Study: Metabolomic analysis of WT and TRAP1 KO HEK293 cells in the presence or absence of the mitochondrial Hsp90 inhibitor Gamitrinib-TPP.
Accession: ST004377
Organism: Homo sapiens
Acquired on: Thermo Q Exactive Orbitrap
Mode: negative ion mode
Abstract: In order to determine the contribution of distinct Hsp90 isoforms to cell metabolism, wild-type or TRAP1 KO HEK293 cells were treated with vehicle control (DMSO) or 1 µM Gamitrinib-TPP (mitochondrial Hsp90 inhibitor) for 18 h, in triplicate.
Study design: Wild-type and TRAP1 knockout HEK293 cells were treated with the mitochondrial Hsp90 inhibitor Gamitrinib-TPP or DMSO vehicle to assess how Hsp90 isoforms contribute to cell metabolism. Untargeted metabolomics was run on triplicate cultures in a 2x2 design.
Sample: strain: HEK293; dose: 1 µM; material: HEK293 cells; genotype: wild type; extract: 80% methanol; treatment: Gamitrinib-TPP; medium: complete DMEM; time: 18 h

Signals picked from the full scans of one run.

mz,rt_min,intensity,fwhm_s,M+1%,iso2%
146.966,8.15,7.3e5,5,-,-
97.041,8.15,5.8e5,5,-,-
89.028,8.19,5.6e5,9,-,-
89.025,8.24,6.5e7,8,-,-
112.986,8.30,7.2e5,22,-,-
146.966,8.35,2.7e6,18,-,-
143.992,8.35,6.5e5,21,-,-
198.075,8.48,6.0e5,14,9,-
166.994,8.54,1.1e6,88,-,-
151.026,8.56,8.7e5,20,6,-
116.072,8.58,1.7e7,15,5,-
151.061,8.58,7.8e5,19,7,-
213.013,8.60,8.1e5,19,6,-
292.042,8.60,3.5e5,23,-,-
115.040,8.63,7.2e5,28,-,-
114.056,8.65,6.8e6,15,5,-
112.999,8.65,1.4e6,139,-,-
111.020,8.65,4.0e5,32,-,-
280.104,8.65,3.2e5,12,13,-
128.035,8.67,8.1e7,15,6,1
257.078,8.67,1.1e6,10,12,-
112.986,8.67,8.2e5,19,3,-
87.009,8.69,1.2e6,135,-,-
143.108,8.69,7.7e5,31,-,-
430.085,8.69,3.2e5,11,15,-
279.060,8.71,2.8e6,16,12,2
87.020,8.71,4.0e5,32,-,-
302.001,8.73,4.5e5,18,-,-
155.010,8.73,3.7e5,13,9,-
112.986,8.75,7.9e5,10,-,-
210.039,8.77,1.9e6,24,-,-
128.031,8.77,3.6e5,6,-,-
143.108,8.79,7.3e5,64,-,-
150.017,8.79,3.4e5,23,6,-
114.020,8.81,6.3e5,52,-,-
89.024,8.84,7.2e6,15,-,-
308.099,8.88,3.8e5,12,12,48
201.026,9.05,2.1e6,206,10,14
92.975,9.05,5.0e5,343,-,-
217.003,9.09,1.3e6,219,7,-
